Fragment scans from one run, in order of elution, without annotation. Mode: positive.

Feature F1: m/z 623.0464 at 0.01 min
331.9550 [7]
351.9599 [7]
393.9707 [20]
413.9778 [11]
415.9698 [13]
455.9898 [18]
457.9819 [6]
475.9923 [20]
477.9886 [42]
540.0068 [100]
541.0092 [12]
558.0161 [31]

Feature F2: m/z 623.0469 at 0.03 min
289.9427 [5]
331.9536 [8]
393.9707 [18]
413.9742 [10]
415.9711 [13]
455.9888 [17]
475.9935 [18]
477.9885 [35]
478.9898 [7]
540.0056 [100]
541.0085 [9]
558.0185 [34]

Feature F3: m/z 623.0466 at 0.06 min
331.9533 [7]
351.9622 [6]
353.9554 [5]
393.9690 [16]
413.9783 [9]
415.9746 [12]
455.9858 [14]
475.9948 [21]
477.9896 [34]
540.0061 [100]
541.0076 [10]
558.0189 [30]

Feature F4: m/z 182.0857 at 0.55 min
55.9346 [8]
56.9411 [6]
65.0395 [12]
77.0394 [21]
91.0548 [100]
92.0575 [14]
95.0500 [26]
96.0517 [5]
97.9679 [7]
105.0457 [7]
107.0490 [36]
107.0741 [6]
109.0648 [5]
118.9427 [5]
119.0510 [13]
123.0450 [7]
136.0771 [7]

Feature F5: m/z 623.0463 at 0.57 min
331.9543 [7]
351.9597 [6]
393.9717 [18]
413.9761 [12]
415.9731 [14]
455.9877 [16]
475.9938 [21]
477.9892 [34]
540.0067 [100]
541.0109 [13]
558.0178 [29]
559.0165 [6]

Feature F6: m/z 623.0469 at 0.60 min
289.9428 [5]
331.9550 [10]
351.9624 [7]
353.9567 [5]
393.9710 [19]
413.9778 [13]
415.9737 [14]
455.9895 [17]
457.9850 [4]
475.9936 [18]
477.9898 [42]
478.9924 [4]
540.0067 [100]
541.0103 [15]
558.0182 [30]

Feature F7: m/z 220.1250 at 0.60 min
119.0346 [29]
121.0506 [5]
135.0678 [4]
136.0618 [10]
148.0620 [100]
149.0638 [11]
185.0813 [6]

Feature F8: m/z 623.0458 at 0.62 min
331.9569 [7]
351.9615 [6]
393.9721 [17]
413.9779 [10]
415.9705 [12]
455.9874 [16]
457.9837 [5]
475.9915 [17]
477.9899 [33]
478.9870 [5]
540.0055 [100]
541.0106 [11]
558.0178 [33]

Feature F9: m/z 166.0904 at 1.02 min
77.0389 [26]
79.0546 [6]
84.9600 [13]
91.0542 [29]
93.0712 [8]
95.0500 [6]
102.0479 [4]
103.0544 [100]
104.0585 [14]
105.0450 [15]
119.0744 [5]
120.0812 [42]

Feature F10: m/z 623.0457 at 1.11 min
125.9913 [5]
289.9438 [6]
291.9394 [5]
331.9543 [7]
351.9615 [6]
393.9721 [18]
413.9744 [12]
415.9710 [13]
455.9883 [18]
457.9863 [5]
475.9944 [22]
477.9886 [39]
540.0067 [100]
541.0065 [12]
558.0184 [33]

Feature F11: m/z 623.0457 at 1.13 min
289.9448 [5]
290.9267 [4]
331.9547 [8]
351.9624 [7]
393.9703 [18]
413.9775 [13]
415.9757 [10]
455.9864 [19]
457.9829 [6]
475.9951 [17]
477.9885 [37]
478.9857 [5]
540.0071 [100]
541.0093 [11]
558.0175 [33]
559.0240 [5]

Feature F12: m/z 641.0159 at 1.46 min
496.3470 [32]
602.0260 [100]
603.0289 [26]

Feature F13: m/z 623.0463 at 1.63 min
331.9561 [8]
351.9572 [6]
393.9713 [16]
413.9772 [14]
415.9721 [12]
455.9883 [14]
457.9879 [7]
475.9940 [20]
477.9903 [33]
478.9856 [5]
540.0056 [100]
541.0090 [14]
558.0175 [33]

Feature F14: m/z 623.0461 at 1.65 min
331.9535 [8]
333.9472 [6]
351.9608 [7]
353.9559 [5]
393.9707 [16]
413.9778 [15]
415.9717 [15]
455.9880 [16]
475.9930 [20]
477.9890 [38]
478.9906 [5]
540.0074 [100]
541.0071 [9]
558.0188 [31]

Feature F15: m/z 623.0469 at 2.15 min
269.9360 [5]
289.9439 [7]
331.9552 [9]
351.9603 [8]
353.9587 [4]
393.9725 [19]
413.9752 [11]
415.9741 [11]
455.9893 [13]
475.9939 [21]
477.9881 [36]
540.0058 [100]
541.0087 [10]
558.0170 [33]
559.0200 [5]

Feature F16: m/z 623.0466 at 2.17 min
289.9466 [5]
331.9549 [10]
351.9596 [8]
353.9520 [6]
393.9725 [20]
413.9786 [12]
415.9709 [12]
455.9877 [20]
457.9846 [5]
475.9931 [16]
477.9891 [34]
540.0064 [100]
541.0103 [8]
558.0168 [28]

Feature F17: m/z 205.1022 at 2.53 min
91.0544 [20]
103.0559 [7]
115.0542 [42]
116.0631 [18]
117.0579 [61]
118.0649 [100]
119.0689 [10]
120.0815 [8]
130.0642 [39]
131.0512 [6]
132.0818 [31]
141.0597 [7]
142.0659 [34]
143.0732 [82]
144.0806 [27]
146.0611 [29]
158.0839 [6]
160.0768 [5]
170.0581 [7]

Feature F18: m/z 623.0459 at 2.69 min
269.9366 [5]
289.9466 [5]
331.9514 [9]
333.9544 [4]
351.9596 [9]
393.9727 [15]
413.9765 [12]
415.9727 [13]
455.9863 [15]
457.9850 [8]
475.9911 [17]
477.9902 [27]
478.9910 [5]
540.0062 [100]
541.0086 [12]
558.0170 [34]

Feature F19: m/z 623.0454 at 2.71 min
289.9442 [5]
331.9544 [8]
351.9591 [5]
353.9567 [5]
393.9715 [17]
395.9662 [5]
413.9785 [10]
415.9748 [12]
455.9857 [17]
457.9851 [6]
475.9942 [17]
477.9908 [44]
540.0074 [100]
541.0071 [14]
558.0179 [34]

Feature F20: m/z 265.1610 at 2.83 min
61.0107 [3]
84.0812 [4]
91.0544 [5]
93.0707 [11]
103.0544 [34]
104.0578 [8]
105.0447 [3]
120.0817 [100]
121.0845 [6]
149.0446 [3]

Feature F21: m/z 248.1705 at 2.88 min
186.0916 [100]
187.0952 [14]
214.1234 [31]
215.1287 [12]
216.1393 [5]
232.1337 [4]
233.1418 [40]
234.1453 [6]

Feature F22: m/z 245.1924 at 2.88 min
86.0992 [7]
144.0800 [5]
160.0755 [5]
169.0910 [3]
186.0918 [100]
187.0963 [5]
200.1026 [3]
214.0864 [4]
214.1222 [19]
215.1286 [12]
216.1380 [7]
233.1420 [50]

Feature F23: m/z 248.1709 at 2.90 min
70.0666 [4]
134.0629 [4]
176.0752 [4]
186.0914 [100]
187.0989 [12]
214.1224 [35]
215.1278 [10]
216.1354 [3]
232.1338 [10]
233.1412 [42]
234.1465 [8]

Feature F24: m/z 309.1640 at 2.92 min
84.0822 [8]
110.0628 [6]
116.0699 [5]
120.0782 [6]
129.0262 [14]
130.0850 [5]
151.0395 [14]
173.0561 [13]
175.1199 [10]
181.0496 [41]
184.1070 [6]
186.1031 [7]
202.0885 [5]
220.0368 [8]
225.0772 [55]
226.0800 [7]
228.1006 [7]
231.0644 [22]
242.0611 [6]
251.0177 [6]
260.0677 [13]
261.0633 [5]
271.0940 [6]
275.0927 [100]
277.0964 [9]
278.0870 [6]
280.1236 [14]
307.1718 [9]

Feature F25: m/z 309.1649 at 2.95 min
70.0660 [11]
72.0815 [5]
84.0820 [7]
86.0951 [7]
96.0437 [8]
120.0803 [5]
126.0641 [5]
129.0259 [4]
151.0393 [19]
151.0614 [5]
161.0576 [5]
167.0810 [5]
173.0534 [42]
175.0440 [9]
176.0477 [4]
181.0500 [34]
199.0768 [5]
225.0762 [81]
226.0833 [7]
228.0993 [5]
231.0622 [14]
242.0562 [7]
245.0883 [7]
260.0680 [12]
275.0911 [100]
276.0980 [8]
280.1212 [12]
292.1132 [6]

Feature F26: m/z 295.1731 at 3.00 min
68.0501 [5]
72.0822 [7]
84.0813 [9]
91.0541 [59]
96.0458 [7]
107.0517 [5]
119.0492 [26]
136.0759 [100]
137.0782 [5]
158.9272 [6]
170.0131 [5]
190.0431 [6]
192.0991 [4]
204.9337 [5]
217.0464 [5]
225.1137 [5]

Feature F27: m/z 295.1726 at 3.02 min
86.0963 [10]
91.0549 [68]
95.0499 [7]
109.0636 [7]
110.0702 [7]
116.0702 [6]
118.0633 [6]
119.0494 [40]
121.0641 [5]
130.0670 [8]
136.0752 [100]
137.0081 [5]
137.0807 [8]
140.9136 [7]
149.0663 [5]
152.0712 [6]
162.0494 [6]
166.0767 [6]
173.0962 [5]
181.0747 [7]
185.0511 [7]
249.1574 [6]
251.0818 [8]
293.1783 [5]

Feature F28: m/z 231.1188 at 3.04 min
115.0550 [9]
117.0576 [9]
118.0657 [11]
120.0840 [4]
130.0650 [21]
131.0722 [6]
132.0810 [6]
141.0680 [3]
142.0655 [12]
143.0731 [100]
144.0754 [12]
146.0597 [9]
154.0643 [10]
156.0808 [29]
157.0854 [7]
158.0970 [68]
159.0988 [7]
166.0501 [3]
167.0728 [16]
168.0807 [15]
169.0867 [9]
196.0773 [3]

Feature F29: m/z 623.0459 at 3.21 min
331.9537 [9]
351.9607 [5]
393.9709 [15]
413.9799 [12]
415.9729 [9]
455.9873 [17]
457.9821 [5]
475.9958 [13]
477.9896 [33]
478.9899 [7]
540.0062 [100]
541.0079 [11]
558.0190 [29]

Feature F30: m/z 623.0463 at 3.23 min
289.9455 [6]
331.9543 [7]
351.9585 [6]
393.9710 [19]
395.9671 [5]
413.9773 [10]
415.9720 [9]
455.9904 [20]
475.9931 [18]
477.9896 [33]
540.0057 [100]
541.0092 [12]
558.0181 [28]

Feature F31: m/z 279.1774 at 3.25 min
84.0827 [6]
84.9593 [5]
86.0964 [5]
91.0549 [4]
92.0495 [13]
95.0549 [3]
103.0547 [27]
107.0592 [3]
108.0454 [23]
120.0818 [100]
121.0841 [12]
124.0882 [34]
156.0120 [5]
186.0327 [8]
204.0409 [6]
213.1159 [5]

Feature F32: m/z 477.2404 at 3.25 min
84.0810 [100]
107.0746 [60]
215.1487 [63]
236.0830 [69]
243.1204 [58]
259.1460 [60]
261.1452 [74]
280.1358 [71]
281.7938 [62]
298.0071 [72]
309.0963 [58]
326.1507 [60]
355.3210 [62]
411.0924 [63]
474.2064 [73]
474.2547 [75]

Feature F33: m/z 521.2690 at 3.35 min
84.0448 [55]
86.0977 [60]
104.0531 [77]
120.0822 [81]
130.0479 [82]
143.1187 [85]
183.0881 [100]
243.0430 [57]
256.9145 [67]
300.0858 [55]
306.1217 [50]
309.1350 [50]
311.1070 [59]
313.1727 [65]
337.0718 [51]
374.6778 [50]
518.1885 [63]

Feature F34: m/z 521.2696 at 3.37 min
70.0641 [84]
120.0791 [95]
129.1028 [98]
187.1123 [100]
235.1208 [82]
287.0912 [67]
302.6939 [66]
392.1014 [71]
403.0768 [63]

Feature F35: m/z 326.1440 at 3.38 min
84.0813 [5]
119.0529 [6]
133.0768 [5]
134.0588 [9]
136.0704 [5]
150.0784 [6]
159.0531 [5]
160.0641 [12]
163.0765 [5]
175.0746 [40]
176.0797 [100]
177.0874 [23]
182.0804 [6]
184.1144 [6]
202.1208 [6]
219.0702 [5]

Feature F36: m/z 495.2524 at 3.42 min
70.0656 [31]
84.0486 [16]
120.0826 [22]
187.1442 [22]
201.1196 [18]
213.0603 [19]
220.9369 [26]
237.1202 [20]
301.1551 [16]
306.0816 [17]
373.1723 [21]
388.9838 [17]
437.2310 [100]
438.2365 [28]
493.2039 [19]

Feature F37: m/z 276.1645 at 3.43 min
120.0814 [100]
131.1291 [5]
162.9220 [5]
201.0985 [9]
237.0873 [6]
247.0883 [4]
263.0685 [8]
264.0716 [6]
265.0867 [15]
266.0911 [8]
274.1407 [4]

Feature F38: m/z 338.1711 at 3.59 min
84.0445 [79]
95.0168 [55]
122.1043 [75]
150.0565 [68]
163.0733 [80]
268.0815 [67]
312.9125 [100]
320.1931 [99]
332.9316 [65]
335.6531 [75]
336.1672 [61]

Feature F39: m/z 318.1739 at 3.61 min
86.0970 [83]
102.9702 [46]
160.9252 [39]
165.0008 [59]
175.1261 [69]
188.0721 [100]
201.0713 [43]
238.0420 [40]
275.0855 [54]
282.1085 [70]
301.0813 [43]
315.6608 [53]
318.1701 [97]

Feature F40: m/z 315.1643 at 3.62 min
86.0974 [6]
120.0813 [100]
121.0829 [6]
143.0478 [12]
159.0894 [6]
166.0883 [7]
185.1272 [5]
205.0943 [6]
220.0376 [5]
225.0963 [5]
249.1187 [5]
313.1617 [6]

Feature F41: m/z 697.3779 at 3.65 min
215.1369 [100]
326.1385 [82]
473.2288 [71]
580.3314 [71]
622.0246 [75]

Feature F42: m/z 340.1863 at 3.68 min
81.0749 [46]
182.1230 [78]
218.0918 [43]
261.1108 [82]
278.8542 [49]
281.0473 [42]
282.0771 [48]
297.0603 [50]
324.0877 [49]
337.6674 [63]
338.1050 [43]
338.1483 [100]

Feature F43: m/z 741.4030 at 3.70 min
313.1570 [92]
365.1094 [100]
514.1367 [97]
593.0167 [88]
627.1297 [88]

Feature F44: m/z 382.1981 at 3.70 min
84.0459 [76]
197.0499 [52]
211.0764 [54]
301.1396 [100]
311.1461 [48]
331.2133 [67]
365.1600 [61]

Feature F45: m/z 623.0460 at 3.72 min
269.9361 [4]
331.9561 [9]
351.9631 [5]
393.9699 [18]
395.9667 [6]
413.9757 [12]
415.9725 [11]
455.9875 [18]
475.9948 [20]
477.9904 [40]
478.9893 [5]
540.0066 [100]
541.0091 [15]
558.0197 [30]

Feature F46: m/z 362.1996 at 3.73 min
87.0433 [57]
91.0569 [61]
177.1117 [100]
183.0681 [60]
200.0404 [50]
232.1035 [48]
252.0345 [73]
253.0477 [70]
255.0763 [47]
263.0580 [49]
271.0724 [47]
273.0094 [46]
290.9910 [46]
295.0312 [66]
304.1589 [51]
316.9374 [48]
327.1118 [61]
359.6869 [62]

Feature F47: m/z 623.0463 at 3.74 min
329.9560 [5]
331.9548 [7]
351.9606 [9]
393.9711 [22]
395.9688 [4]
413.9760 [11]
415.9722 [14]
455.9856 [14]
457.9827 [6]
475.9961 [18]
477.9893 [36]
540.0062 [100]
541.0056 [10]
558.0169 [32]

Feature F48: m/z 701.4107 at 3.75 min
147.1170 [31]
644.0145 [100]
698.3594 [41]
699.1710 [23]

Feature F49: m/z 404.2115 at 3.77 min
72.0795 [23]
120.0849 [23]
147.0467 [20]
175.0802 [21]
184.1113 [22]
212.1739 [19]
242.9291 [20]
256.0979 [24]
260.1075 [27]
269.0849 [20]
277.0487 [20]
295.1404 [19]
312.1308 [21]
324.1258 [22]
387.1176 [20]
388.1795 [31]
401.1895 [45]
401.6975 [100]
402.1545 [31]
402.1887 [39]
402.2202 [27]

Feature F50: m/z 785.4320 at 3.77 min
333.9876 [84]
476.1866 [100]
738.2173 [81]

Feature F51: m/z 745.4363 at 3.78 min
215.1414 [37]
231.0594 [25]
303.0826 [27]
415.2463 [29]
563.0505 [31]
632.1857 [26]
742.3958 [100]
743.2399 [41]

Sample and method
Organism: Homo sapiens
Instrument: maXis
Preparation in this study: Fecal extracts analysed by C18 reversed-phase UHPLC coupled to a high-resolution Q-Exactive mass spectrometer.
Clinical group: Crohn's disease
Material: feces
Data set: IBD Severity Part 2 Human Samples
Keywords: Human, IBD, Fecal, Serum
Accession: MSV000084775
